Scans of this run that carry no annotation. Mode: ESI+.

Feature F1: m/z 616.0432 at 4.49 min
• 73.0289 / 8
• 89.0584 / 30
• 102.0670 / 12
• 111.0723 / 6
• 113.0579 / 8
• 122.0605 / 4
• 124.0794 / 12
• 133.0839 / 100
• 134.0882 / 7
• 144.0747 / 46
• 146.0929 / 28
• 155.0955 / 22
• 166.0871 / 37
• 168.1035 / 11
• 177.1107 / 47
• 178.1106 / 7
• 188.1006 / 29
• 190.1191 / 8
• 210.1139 / 22
• 221.1352 / 19
• 232.1251 / 13
• 235.7897 / 5
• 254.1375 / 8
• 257.8094 / 5
• 365.1460 / 7
• 375.1945 / 4
• 393.2070 / 8
• 437.2310 / 6
• 438.2299 / 5
• 481.2549 / 4
• 523.2673 / 6
• 525.2844 / 5
• 567.3032 / 5
• 613.3033 / 18
• 614.0014 / 6
• 614.2965 / 17

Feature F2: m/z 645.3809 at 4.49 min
• 89.0591 / 42
• 124.0788 / 24
• 131.0702 / 7
• 133.0832 / 100
• 144.0748 / 59
• 146.0927 / 17
• 155.0980 / 9
• 166.0857 / 46
• 175.0894 / 7
• 177.1105 / 57
• 178.1142 / 8
• 188.0997 / 59
• 199.1225 / 9
• 210.1131 / 49
• 221.1370 / 27
• 231.1201 / 10
• 232.1274 / 50
• 236.1191 / 7
• 254.1404 / 25
• 265.1457 / 8
• 265.1661 / 13
• 276.1499 / 17
• 294.8198 / 6
• 309.1835 / 10
• 349.1802 / 12
• 397.2050 / 7
• 643.3666 / 10
• 643.6879 / 18

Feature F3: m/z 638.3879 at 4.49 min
• 80.0523 / 6
• 87.0441 / 4
• 89.0578 / 58
• 102.0649 / 22
• 117.0900 / 5
• 124.0793 / 28
• 131.0669 / 4
• 133.0839 / 100
• 134.0875 / 12
• 144.0748 / 40
• 146.0919 / 13
• 155.0959 / 22
• 166.0878 / 32
• 168.1048 / 7
• 175.0941 / 9
• 177.1099 / 58
• 188.1014 / 30
• 199.1225 / 6
• 210.1130 / 16
• 221.1354 / 17
• 232.1273 / 11
• 254.1391 / 15
• 265.1611 / 9
• 309.1880 / 9

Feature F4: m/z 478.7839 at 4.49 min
• 73.0284 / 13
• 80.0521 / 17
• 87.0443 / 5
• 89.0584 / 54
• 90.0610 / 6
• 102.0665 / 37
• 124.0772 / 20
• 133.0840 / 100
• 134.0884 / 9
• 144.0749 / 19
• 146.0908 / 17
• 155.0947 / 15
• 166.0881 / 18
• 168.1009 / 5
• 177.1095 / 35
• 188.1021 / 13
• 190.1205 / 5
• 212.1297 / 5
• 221.1356 / 18
• 254.1367 / 7
• 262.1239 / 6
• 265.1663 / 9
• 283.1706 / 5
• 363.1313 / 4
• 393.2008 / 6
• 394.2040 / 4
• 417.1989 / 5
• 437.2303 / 9
• 463.2461 / 4
• 477.2509 / 8

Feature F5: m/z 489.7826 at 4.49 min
• 80.0544 / 15
• 87.0428 / 11
• 89.0588 / 94
• 102.0659 / 19
• 111.0401 / 9
• 120.0456 / 9
• 124.0788 / 31
• 133.0843 / 100
• 134.0872 / 8
• 137.0594 / 8
• 144.0751 / 79
• 146.0946 / 13
• 152.0599 / 9
• 166.0909 / 17
• 168.1061 / 13
• 174.0725 / 11
• 175.0869 / 12
• 177.1090 / 44
• 181.1000 / 9
• 188.1013 / 13
• 210.1196 / 14
• 221.1373 / 25
• 232.1267 / 13
• 243.1152 / 9
• 254.1364 / 13
• 265.1644 / 10
• 375.1936 / 9
• 393.2176 / 9
• 481.2551 / 16
• 488.2594 / 20

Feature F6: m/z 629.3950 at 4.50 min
• 73.0283 / 10
• 87.0430 / 12
• 89.0585 / 49
• 102.0670 / 20
• 117.0892 / 6
• 124.0791 / 7
• 125.0788 / 5
• 133.0840 / 100
• 134.0865 / 6
• 144.0754 / 30
• 146.0919 / 10
• 155.0974 / 27
• 165.0780 / 5
• 166.0883 / 59
• 175.0925 / 8
• 177.1103 / 56
• 178.1120 / 6
• 188.1001 / 22
• 189.1066 / 5
• 190.1159 / 7
• 199.0897 / 6
• 199.1259 / 9
• 200.1196 / 6
• 210.1137 / 20
• 219.1198 / 5
• 221.1353 / 22
• 232.1242 / 10
• 254.1405 / 10
• 265.1659 / 5
• 276.1514 / 8
• 283.1730 / 7
• 309.1869 / 6
• 437.2312 / 7
• 567.2907 / 5
• 626.3171 / 5

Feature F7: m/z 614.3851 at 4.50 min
• 80.0529 / 8
• 87.0443 / 7
• 89.0579 / 41
• 102.0664 / 32
• 117.0891 / 8
• 124.0797 / 26
• 131.0684 / 17
• 133.0841 / 100
• 144.0756 / 47
• 146.0988 / 6
• 155.0993 / 14
• 166.0893 / 16
• 168.1039 / 8
• 175.0946 / 8
• 177.1102 / 59
• 188.0987 / 28
• 199.1221 / 7
• 209.0771 / 5
• 210.1133 / 14
• 221.1354 / 23
• 232.1264 / 12
• 243.1405 / 6
• 254.1407 / 9
• 265.1622 / 8
• 295.1529 / 5
• 309.1858 / 10
• 490.2239 / 6

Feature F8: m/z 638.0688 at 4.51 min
• 73.0262 / 6
• 80.0527 / 7
• 87.0418 / 20
• 89.0580 / 64
• 102.0654 / 30
• 111.0686 / 4
• 113.0592 / 5
• 117.0871 / 6
• 124.0778 / 40
• 133.0830 / 100
• 134.0871 / 6
• 144.0739 / 14
• 146.0911 / 8
• 155.0947 / 18
• 166.0870 / 20
• 168.1031 / 5
• 175.0936 / 10
• 177.1088 / 48
• 178.1127 / 5
• 188.1001 / 13
• 190.1152 / 5
• 199.1222 / 10
• 210.1122 / 12
• 221.1339 / 21
• 232.1242 / 7
• 243.1451 / 6
• 265.1603 / 9

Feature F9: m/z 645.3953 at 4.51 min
• 73.0259 / 6
• 87.0442 / 12
• 89.0574 / 63
• 102.0642 / 9
• 117.0888 / 8
• 122.0603 / 5
• 124.0778 / 31
• 133.0840 / 100
• 134.0850 / 6
• 144.0728 / 35
• 146.0893 / 13
• 155.0943 / 15
• 166.0867 / 51
• 168.1032 / 5
• 175.0937 / 11
• 177.1078 / 80
• 178.1131 / 10
• 188.0997 / 52
• 190.1134 / 7
• 199.1190 / 17
• 210.1110 / 25
• 219.1189 / 7
• 221.1344 / 28
• 223.1480 / 8
• 232.1258 / 21
• 243.1234 / 8
• 254.1389 / 17
• 265.1584 / 18
• 276.1489 / 11
• 298.1627 / 10
• 375.1885 / 5
• 393.2029 / 7
• 397.2365 / 7
• 481.2624 / 5
• 507.2705 / 5
• 643.6805 / 7

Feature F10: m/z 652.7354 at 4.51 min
• 73.0268 / 5
• 80.0540 / 7
• 87.0425 / 8
• 89.0575 / 48
• 102.0649 / 32
• 117.0889 / 10
• 124.0778 / 29
• 131.0685 / 5
• 133.0831 / 100
• 134.0872 / 8
• 144.0745 / 21
• 146.0903 / 23
• 155.0957 / 28
• 166.0869 / 24
• 168.1040 / 9
• 175.0867 / 9
• 177.1083 / 74
• 178.1119 / 5
• 188.0997 / 17
• 199.1212 / 18
• 210.1116 / 18
• 219.1191 / 5
• 221.1347 / 21
• 232.1237 / 8
• 243.1490 / 6
• 254.1387 / 9
• 265.1569 / 6
• 309.1852 / 4

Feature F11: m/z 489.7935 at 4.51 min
• 58.0404 / 4
• 73.0269 / 24
• 80.0526 / 19
• 87.0415 / 10
• 89.0576 / 89
• 90.0620 / 5
• 102.0650 / 40
• 111.0655 / 5
• 117.0897 / 5
• 122.0608 / 4
• 124.0772 / 32
• 131.0705 / 4
• 133.0835 / 100
• 134.0859 / 5
• 144.0735 / 11
• 146.0906 / 20
• 155.0965 / 7
• 166.0860 / 19
• 168.1031 / 6
• 177.1086 / 45
• 188.0968 / 12
• 221.1329 / 8
• 232.1244 / 4
• 266.1679 / 5
• 419.2349 / 6
• 437.2433 / 4
• 481.2526 / 8

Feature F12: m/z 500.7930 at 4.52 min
• 80.0532 / 10
• 87.0430 / 12
• 89.0584 / 61
• 102.0658 / 16
• 111.0706 / 5
• 113.0577 / 9
• 122.0588 / 5
• 124.0785 / 40
• 133.0822 / 100
• 144.0733 / 33
• 146.0919 / 16
• 155.0979 / 9
• 166.0862 / 32
• 168.1047 / 14
• 175.0926 / 8
• 177.1091 / 47
• 188.0995 / 22
• 193.1044 / 8
• 199.0905 / 7
• 210.1145 / 6
• 221.1350 / 5
• 232.1264 / 8
• 265.1579 / 6
• 277.0962 / 5
• 419.2125 / 8
• 437.2252 / 7
• 481.2605 / 6
• 499.2659 / 7

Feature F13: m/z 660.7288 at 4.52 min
• 73.0264 / 5
• 80.0528 / 8
• 89.0580 / 52
• 102.0669 / 18
• 113.0557 / 11
• 117.0866 / 11
• 124.0776 / 22
• 131.0683 / 6
• 133.0831 / 100
• 134.0875 / 9
• 144.0743 / 35
• 146.0919 / 14
• 155.0947 / 20
• 166.0857 / 34
• 175.0893 / 12
• 176.0932 / 5
• 177.1089 / 57
• 188.0994 / 43
• 199.1212 / 15
• 207.7811 / 7
• 210.1147 / 19
• 221.1366 / 35
• 232.1265 / 23
• 243.1479 / 17
• 254.1398 / 12
• 265.1481 / 8
• 309.1905 / 5
• 310.1876 / 8
• 375.1913 / 7
• 393.2009 / 4
• 394.2036 / 5
• 481.2464 / 6
• 657.3596 / 6
• 658.0103 / 9
• 658.3643 / 11
• 658.6890 / 6

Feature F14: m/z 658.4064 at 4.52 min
• 73.0286 / 8
• 80.0528 / 13
• 87.0413 / 19
• 89.0570 / 51
• 102.0645 / 10
• 113.0581 / 5
• 124.0784 / 24
• 133.0837 / 100
• 144.0736 / 29
• 146.0923 / 13
• 155.0957 / 23
• 159.1042 / 6
• 166.0870 / 37
• 168.1033 / 7
• 175.0904 / 20
• 177.1092 / 79
• 178.1118 / 9
• 188.1010 / 27
• 199.1205 / 12
• 205.1387 / 5
• 209.1081 / 7
• 210.1117 / 39
• 221.1342 / 36
• 232.1250 / 16
• 254.1335 / 9
• 265.1620 / 18
• 309.1823 / 6
• 320.1892 / 10
• 345.1409 / 9
• 349.1776 / 6
• 393.2180 / 6
• 479.0219 / 6
• 530.2408 / 5
• 655.2980 / 11

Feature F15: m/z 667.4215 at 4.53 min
• 80.0530 / 8
• 87.0425 / 13
• 89.0581 / 69
• 102.0656 / 20
• 117.0884 / 6
• 124.0791 / 23
• 131.0682 / 13
• 133.0832 / 100
• 134.0862 / 9
• 144.0741 / 19
• 146.0934 / 12
• 155.0958 / 31
• 166.0863 / 14
• 168.1092 / 4
• 175.0936 / 5
• 177.1087 / 75
• 178.1145 / 6
• 188.0997 / 17
• 199.1215 / 14
• 210.1103 / 8
• 221.1346 / 22
• 232.1239 / 9
• 243.1469 / 6
• 254.1374 / 9
• 265.1634 / 13
• 276.1529 / 5

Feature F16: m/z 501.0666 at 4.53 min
• 58.0423 / 5
• 73.0278 / 14
• 73.0634 / 4
• 80.0534 / 20
• 87.0423 / 17
• 89.0582 / 74
• 102.0656 / 75
• 117.0897 / 7
• 124.0787 / 43
• 131.0681 / 11
• 133.0835 / 100
• 134.0866 / 5
• 137.0614 / 5
• 144.0748 / 19
• 146.0913 / 15
• 155.0980 / 31
• 166.0856 / 20
• 175.0833 / 7
• 177.1086 / 40
• 188.0988 / 11
• 190.1179 / 5
• 210.1136 / 5
• 221.1353 / 15
• 309.1800 / 4
• 375.1443 / 4
• 393.2015 / 4
• 427.2105 / 4
• 453.2560 / 11
• 454.2570 / 6
• 499.2582 / 5

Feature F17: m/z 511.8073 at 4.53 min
• 58.0412 / 4
• 73.0275 / 8
• 80.0529 / 10
• 87.0419 / 8
• 89.0580 / 53
• 102.0650 / 35
• 124.0779 / 28
• 133.0835 / 100
• 134.0861 / 5
• 144.0743 / 32
• 146.0913 / 13
• 155.0954 / 16
• 166.0873 / 16
• 168.1041 / 10
• 175.0938 / 5
• 177.1093 / 48
• 188.1009 / 17
• 199.1222 / 7
• 210.1115 / 9
• 221.1349 / 16
• 232.1247 / 9
• 265.1538 / 5
• 349.1727 / 5
• 481.2534 / 5
• 510.2664 / 5

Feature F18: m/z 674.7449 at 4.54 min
• 80.0534 / 6
• 87.0423 / 9
• 89.0580 / 63
• 102.0656 / 10
• 113.0596 / 6
• 117.0860 / 7
• 124.0805 / 16
• 133.0833 / 100
• 134.0850 / 9
• 144.0749 / 22
• 146.0919 / 9
• 155.0965 / 18
• 157.0815 / 6
• 166.0861 / 28
• 167.0881 / 5
• 168.1058 / 8
• 175.0925 / 11
• 177.1103 / 45
• 178.1100 / 6
• 188.0987 / 33
• 190.1138 / 5
• 199.1205 / 6
• 210.1147 / 20
• 213.7878 / 7
• 219.1187 / 6
• 221.1335 / 26
• 223.1152 / 5
• 232.1235 / 9
• 243.1492 / 7
• 254.1392 / 9
• 258.1548 / 7
• 265.1562 / 8
• 267.1124 / 6
• 276.1518 / 5
• 393.2086 / 6
• 657.3506 / 8

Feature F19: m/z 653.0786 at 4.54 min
• 73.0635 / 5
• 80.0541 / 5
• 87.0426 / 13
• 89.0595 / 32
• 90.0639 / 5
• 102.0649 / 32
• 111.0711 / 4
• 117.0877 / 9
• 124.0773 / 22
• 131.0672 / 7
• 133.0832 / 100
• 144.0741 / 19
• 146.0894 / 13
• 155.0961 / 24
• 159.1020 / 5
• 166.0891 / 12
• 168.1048 / 15
• 177.1092 / 69
• 188.0969 / 15
• 190.1181 / 5
• 199.1210 / 25
• 204.0849 / 14
• 210.1139 / 5
• 219.1183 / 7
• 221.1333 / 13
• 232.1215 / 8
• 235.7846 / 5
• 254.1348 / 11
• 265.1612 / 16
• 266.1680 / 6
• 276.1509 / 7
• 309.1895 / 6
• 337.2525 / 6
• 355.2319 / 4
• 530.2368 / 4
• 593.1197 / 5

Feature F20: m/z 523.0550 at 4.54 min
• 89.0579 / 76
• 102.0662 / 21
• 117.0882 / 8
• 124.0785 / 27
• 133.0831 / 100
• 134.0863 / 13
• 144.0747 / 70
• 146.0902 / 21
• 149.0867 / 6
• 166.0872 / 53
• 175.0880 / 8
• 177.1096 / 49
• 188.0998 / 39
• 210.1144 / 12
• 221.1337 / 20
• 227.0973 / 7
• 232.1265 / 13
• 254.1370 / 9
• 437.2341 / 6
• 447.2333 / 8
• 465.2542 / 9
• 481.2531 / 12
• 483.2578 / 8
• 521.2696 / 24
• 521.5279 / 8

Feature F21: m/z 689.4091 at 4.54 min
• 89.0570 / 34
• 91.0741 / 5
• 102.0635 / 10
• 117.0897 / 13
• 124.0781 / 23
• 131.0688 / 6
• 133.0833 / 100
• 134.0863 / 5
• 144.0734 / 34
• 146.0929 / 12
• 155.0943 / 5
• 157.0858 / 9
• 166.0872 / 27
• 168.1042 / 18
• 177.1091 / 52
• 178.1120 / 6
• 188.0985 / 23
• 190.1167 / 7
• 199.0934 / 6
• 199.1247 / 9
• 200.1242 / 4
• 210.1136 / 17
• 221.1340 / 43
• 232.1276 / 6
• 243.1234 / 5
• 254.1366 / 11
• 257.8109 / 6
• 265.1591 / 9
• 276.1523 / 6
• 294.8198 / 5
• 393.2087 / 5
• 481.2401 / 5
• 525.2819 / 8
• 613.3312 / 6
• 645.3520 / 4
• 687.7192 / 6

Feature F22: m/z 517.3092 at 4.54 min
• 73.0272 / 16
• 80.0533 / 30
• 87.0430 / 9
• 89.0579 / 63
• 102.0655 / 45
• 122.0605 / 5
• 124.0785 / 52
• 131.0659 / 10
• 133.0831 / 100
• 134.0891 / 5
• 137.0593 / 6
• 144.0739 / 53
• 146.0911 / 15
• 155.0974 / 13
• 166.0872 / 54
• 168.1014 / 6
• 177.1100 / 62
• 178.1087 / 5
• 188.0986 / 18
• 199.1217 / 5
• 210.1141 / 14
• 221.1360 / 23
• 232.1262 / 9
• 265.1577 / 6
• 349.1691 / 5
• 393.2020 / 13
• 419.2168 / 6
• 437.2231 / 5
• 459.2929 / 4
• 463.2377 / 5
• 481.2546 / 10

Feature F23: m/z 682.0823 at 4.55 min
• 87.0414 / 11
• 89.0578 / 47
• 90.0623 / 4
• 102.0657 / 20
• 117.0884 / 4
• 124.0782 / 19
• 131.0660 / 6
• 133.0833 / 100
• 134.0870 / 6
• 144.0742 / 19
• 146.0913 / 18
• 155.0967 / 22
• 166.0873 / 15
• 168.1043 / 9
• 175.0944 / 7
• 177.1083 / 64
• 178.1116 / 7
• 188.0996 / 14
• 199.1225 / 12
• 210.1118 / 11
• 212.1262 / 6
• 221.1351 / 27
• 232.1249 / 12
• 254.1404 / 6
• 265.1612 / 7
• 276.1473 / 6
• 298.1639 / 8
• 309.1846 / 5

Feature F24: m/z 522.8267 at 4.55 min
• 73.0277 / 12
• 80.0536 / 16
• 87.0432 / 11
• 89.0589 / 63
• 102.0663 / 40
• 117.0903 / 7
• 124.0796 / 38
• 131.0689 / 4
• 133.0848 / 100
• 134.0884 / 8
• 144.0760 / 13
• 146.0922 / 14
• 155.0971 / 9
• 166.0875 / 14
• 168.1059 / 8
• 175.0929 / 5
• 177.1105 / 38
• 188.1015 / 10
• 199.1254 / 4
• 221.1375 / 8
• 232.1307 / 4
• 265.1626 / 5
• 481.2628 / 4

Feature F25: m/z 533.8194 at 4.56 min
• 73.0275 / 12
• 80.0538 / 10
• 87.0433 / 15
• 89.0587 / 85
• 102.0668 / 27
• 124.0799 / 46
• 133.0844 / 100
• 137.0615 / 5
• 144.0752 / 59
• 146.0927 / 30
• 155.0991 / 8
• 166.0885 / 38
• 168.1060 / 7
• 175.0942 / 9
• 177.1099 / 63
• 188.1022 / 23
• 190.1194 / 6
• 199.0911 / 5
• 210.1136 / 13
• 221.1363 / 15
• 232.1259 / 14
• 276.1522 / 5
• 309.1883 / 6
• 429.2287 / 9
• 447.2392 / 15
• 465.2590 / 8
• 481.2565 / 8
• 483.2619 / 13
• 484.2599 / 6
• 493.2432 / 13
• 511.2580 / 25
• 526.2846 / 5
• 532.2831 / 7

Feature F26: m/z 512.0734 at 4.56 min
• 73.0289 / 8
• 80.0544 / 14
• 87.0437 / 10
• 89.0597 / 80
• 102.0666 / 49
• 111.0736 / 6
• 117.0899 / 9
• 124.0796 / 62
• 131.0694 / 6
• 133.0845 / 100
• 137.0614 / 16
• 144.0744 / 21
• 146.0937 / 22
• 152.0565 / 4
• 155.0973 / 26
• 166.0897 / 23
• 168.1040 / 8
• 175.0961 / 9
• 177.1096 / 48
• 178.1140 / 4
• 188.1022 / 9
• 190.1159 / 5
• 210.1139 / 5
• 221.1393 / 5
• 227.1292 / 4
• 232.1292 / 4
• 254.1425 / 10
• 328.6586 / 4
• 447.2430 / 4
• 510.5255 / 6

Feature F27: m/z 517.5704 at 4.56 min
• 73.0272 / 10
• 80.0546 / 21
• 87.0455 / 11
• 89.0584 / 98
• 102.0665 / 32
• 103.0685 / 9
• 122.0619 / 7
• 124.0795 / 48
• 131.0684 / 10
• 133.0844 / 100
• 137.0582 / 8
• 144.0750 / 48
• 146.0907 / 26
• 166.0887 / 51
• 168.1046 / 7
• 174.0696 / 9
• 175.0895 / 8
• 177.1104 / 98
• 178.1179 / 8
• 188.1024 / 19
• 190.1150 / 9
• 199.0928 / 7
• 210.1119 / 17
• 221.1373 / 17
• 232.1268 / 22
• 240.1107 / 9
• 243.1517 / 8
• 254.1378 / 10
• 287.1519 / 9
• 309.1843 / 9
• 393.2116 / 14
• 437.2361 / 13
• 448.9180 / 10
• 481.2594 / 14
• 482.2604 / 9

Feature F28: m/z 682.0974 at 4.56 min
• 80.0533 / 18
• 87.0421 / 8
• 89.0584 / 29
• 90.0625 / 5
• 102.0673 / 17
• 113.0578 / 5
• 117.0895 / 14
• 124.0800 / 48
• 131.0686 / 8
• 133.0849 / 100
• 135.1017 / 8
• 144.0742 / 21
• 146.0897 / 11
• 155.0980 / 32
• 166.0883 / 20
• 168.1016 / 6
• 175.0910 / 5
• 177.1100 / 82
• 178.1147 / 6
• 188.1020 / 14
• 199.1220 / 20
• 210.1162 / 13
• 221.1357 / 17
• 223.1479 / 5
• 232.1280 / 13
• 243.1486 / 9
• 265.1661 / 11
• 298.1697 / 7
• 309.1911 / 8
• 529.2676 / 5
• 550.2043 / 4
• 560.2614 / 4
• 566.2094 / 4
• 574.3463 / 4
• 608.2103 / 6
• 617.3835 / 5

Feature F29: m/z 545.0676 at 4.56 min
• 73.0282 / 9
• 80.0535 / 10
• 89.0590 / 74
• 102.0666 / 31
• 111.0740 / 9
• 124.0792 / 24
• 133.0844 / 100
• 134.0883 / 10
• 137.0626 / 7
• 144.0759 / 64
• 146.0925 / 11
• 155.0962 / 7
• 166.0883 / 46
• 168.1049 / 10
• 174.0706 / 8
• 177.1103 / 62
• 178.1131 / 7
• 188.1026 / 46
• 190.1165 / 9
• 210.1151 / 32
• 221.1368 / 32
• 232.1293 / 17
• 254.1376 / 12
• 265.1643 / 9
• 393.2043 / 8
• 481.2521 / 9
• 525.2878 / 11
• 543.2896 / 10
• 543.5440 / 22

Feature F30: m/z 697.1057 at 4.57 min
• 73.0613 / 4
• 80.0544 / 7
• 87.0429 / 6
• 89.0593 / 53
• 90.0620 / 7
• 117.0918 / 6
• 124.0811 / 14
• 131.0706 / 9
• 133.0842 / 100
• 134.0873 / 4
• 144.0758 / 21
• 146.0927 / 13
• 155.0973 / 21
• 157.0859 / 4
• 166.0875 / 15
• 167.0900 / 7
• 168.1088 / 9
• 175.0947 / 6
• 177.1104 / 75
• 188.1004 / 7
• 210.1134 / 8
• 212.1280 / 6
• 219.1212 / 6
• 221.1382 / 22
• 232.1267 / 12
• 243.1508 / 8
• 263.1460 / 5
• 265.1638 / 11
• 266.1656 / 4
• 276.1527 / 4
• 309.1909 / 7
• 327.1975 / 5
• 353.2176 / 5
• 354.2199 / 6
• 463.2517 / 4
• 695.0127 / 5

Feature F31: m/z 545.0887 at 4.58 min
• 73.0278 / 5
• 80.0538 / 13
• 87.0442 / 7
• 89.0598 / 59
• 102.0670 / 42
• 111.0732 / 4
• 117.0898 / 6
• 124.0802 / 34
• 131.0654 / 4
• 133.0855 / 100
• 144.0765 / 15
• 146.0935 / 23
• 155.0986 / 24
• 166.0894 / 13
• 168.1055 / 8
• 175.0955 / 7
• 177.1111 / 58
• 178.1175 / 6
• 188.1018 / 11
• 199.1263 / 4
• 210.1138 / 6
• 221.1372 / 11
• 232.1277 / 11
• 254.1419 / 4
• 265.1629 / 5
• 412.2899 / 5
• 419.2250 / 4
• 543.2986 / 5
• 543.5471 / 5

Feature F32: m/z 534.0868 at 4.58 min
• 73.0280 / 10
• 80.0542 / 25
• 87.0435 / 10
• 89.0592 / 83
• 90.0636 / 7
• 102.0669 / 45
• 117.0903 / 10
• 124.0798 / 51
• 131.0683 / 5
• 133.0852 / 100
• 137.0635 / 13
• 144.0754 / 20
• 146.0933 / 22
• 149.0844 / 5
• 155.0996 / 10
• 166.0897 / 16
• 168.1067 / 4
• 177.1119 / 58
• 178.1148 / 4
• 188.1025 / 15
• 210.1183 / 7
• 221.1377 / 12
• 232.1272 / 5
• 235.7896 / 4
• 327.1970 / 4
• 393.2130 / 5
• 447.2451 / 4
• 448.2433 / 5
• 465.2529 / 6
• 481.2625 / 4
• 483.2670 / 8
• 493.2507 / 6
• 511.2556 / 8
• 512.2639 / 4

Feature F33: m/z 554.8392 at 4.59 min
• 73.0286 / 15
• 80.0547 / 17
• 87.0430 / 8
• 89.0595 / 66
• 90.0626 / 6
• 102.0670 / 35
• 111.0727 / 5
• 124.0802 / 48
• 133.0855 / 100
• 134.0876 / 7
• 144.0759 / 26
• 146.0938 / 21
• 155.0989 / 17
• 166.0899 / 26
• 168.1058 / 8
• 175.0953 / 7
• 177.1121 / 66
• 178.1155 / 5
• 188.1033 / 17
• 190.1220 / 5
• 199.1257 / 8
• 210.1167 / 11
• 221.1387 / 20
• 232.1285 / 9
• 254.1418 / 11
• 437.2324 / 5
• 454.2934 / 34
• 455.2973 / 11

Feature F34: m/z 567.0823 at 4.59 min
• 89.0592 / 75
• 102.0677 / 17
• 122.0638 / 5
• 124.0807 / 31
• 131.0682 / 8
• 133.0850 / 100
• 134.0890 / 5
• 144.0766 / 60
• 146.0934 / 12
• 155.0990 / 6
• 166.0892 / 49
• 168.1060 / 7
• 175.0914 / 7
• 177.1109 / 81
• 178.1150 / 11
• 188.1017 / 38
• 191.7675 / 9
• 199.1254 / 8
• 210.1165 / 22
• 221.1379 / 27
• 232.1311 / 18
• 235.7950 / 5
• 254.1418 / 17
• 265.1600 / 6
• 349.1859 / 5
• 393.2054 / 6
• 419.2237 / 5
• 470.2895 / 7
• 481.2749 / 6
• 507.2831 / 5
• 525.2876 / 10
• 565.5573 / 16

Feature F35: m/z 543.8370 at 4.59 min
• 73.0278 / 10
• 80.0541 / 14
• 87.0444 / 10
• 89.0595 / 65
• 90.0639 / 4
• 102.0671 / 36
• 122.0633 / 4
• 124.0798 / 35
• 131.0703 / 5
• 133.0851 / 100
• 134.0906 / 6
• 144.0768 / 25
• 146.0931 / 13
• 155.0981 / 24
• 166.0892 / 15
• 177.1132 / 44
• 188.1015 / 10
• 199.1243 / 6
• 210.1161 / 7
• 221.1373 / 9
• 337.2487 / 6
• 412.2851 / 8
• 421.2420 / 5
• 430.3017 / 5

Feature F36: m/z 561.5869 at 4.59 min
• 73.0285 / 15
• 80.0546 / 10
• 87.0439 / 8
• 89.0597 / 60
• 102.0676 / 30
• 113.0603 / 4
• 117.0912 / 5
• 124.0800 / 37
• 131.0674 / 8
• 133.0854 / 100
• 134.0897 / 9
• 144.0765 / 39
• 146.0934 / 12
• 155.0979 / 13
• 166.0893 / 26
• 168.1082 / 9
• 177.1102 / 52
• 188.1036 / 22
• 210.1158 / 9
• 219.1176 / 5
• 221.1379 / 12
• 232.1306 / 6
• 235.7935 / 5
• 254.1407 / 8
• 349.1804 / 5
• 393.2042 / 5
• 437.2336 / 4
• 481.2589 / 6
• 525.3047 / 4

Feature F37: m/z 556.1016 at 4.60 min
• 73.0282 / 20
• 80.0541 / 21
• 87.0436 / 12
• 89.0599 / 83
• 90.0628 / 5
• 102.0670 / 51
• 111.0720 / 6
• 117.0914 / 4
• 124.0801 / 45
• 131.0692 / 7
• 133.0854 / 100
• 134.0890 / 4
• 137.0629 / 5
• 144.0765 / 24
• 146.0931 / 17
• 155.0985 / 16
• 166.0898 / 12
• 168.1048 / 8
• 177.1105 / 49
• 178.1151 / 5
• 188.1025 / 9
• 199.1237 / 8
• 221.1367 / 12
• 232.1274 / 5
• 254.1405 / 7
• 455.3000 / 7

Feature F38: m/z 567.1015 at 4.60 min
• 73.0283 / 9
• 80.0538 / 15
• 87.0436 / 10
• 89.0596 / 73
• 102.0671 / 42
• 111.0719 / 7
• 117.0918 / 7
• 124.0807 / 39
• 131.0690 / 5
• 133.0852 / 100
• 134.0889 / 6
• 144.0764 / 21
• 146.0935 / 17
• 155.0984 / 19
• 166.0896 / 15
• 168.1065 / 7
• 175.0931 / 5
• 177.1115 / 54
• 188.1024 / 13
• 199.1260 / 5
• 210.1159 / 10
• 221.1392 / 12
• 232.1278 / 5
• 265.1667 / 6
• 470.2831 / 4
• 565.3114 / 5
• 565.5599 / 4

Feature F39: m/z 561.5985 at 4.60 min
• 73.0273 / 11
• 80.0537 / 12
• 87.0444 / 9
• 89.0593 / 57
• 102.0667 / 31
• 111.0728 / 5
• 117.0903 / 7
• 122.0602 / 5
• 124.0805 / 30
• 131.0688 / 8
• 133.0851 / 100
• 134.0887 / 7
• 144.0759 / 40
• 146.0931 / 17
• 155.0982 / 12
• 166.0893 / 36
• 175.0943 / 6
• 177.1112 / 57
• 188.1015 / 18
• 190.1197 / 8
• 193.1113 / 6
• 199.0900 / 5
• 199.1269 / 7
• 210.1162 / 26
• 221.1346 / 13
• 232.1292 / 15
• 254.1408 / 6
• 265.1620 / 9
• 276.1512 / 6
• 349.1821 / 6
• 393.2029 / 5
• 437.2357 / 9
• 525.2890 / 4

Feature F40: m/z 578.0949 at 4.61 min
• 73.0276 / 8
• 80.0548 / 8
• 87.0434 / 7
• 89.0592 / 48
• 102.0670 / 23
• 117.0903 / 6
• 124.0807 / 25
• 131.0699 / 5
• 133.0856 / 100
• 134.0896 / 6
• 144.0763 / 45
• 146.0925 / 9
• 155.0983 / 21
• 166.0892 / 37
• 168.1061 / 8
• 175.0959 / 4
• 177.1109 / 52
• 188.1023 / 15
• 199.1256 / 4
• 210.1155 / 15
• 221.1371 / 11
• 232.1272 / 16
• 235.7996 / 5
• 254.1428 / 6
• 276.1534 / 5
• 393.2095 / 4

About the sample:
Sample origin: Homo sapiens
MS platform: maXis
Clinical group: inflammatory bowel disease
Material: feces
Data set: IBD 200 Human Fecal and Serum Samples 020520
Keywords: human, fecal, IBD
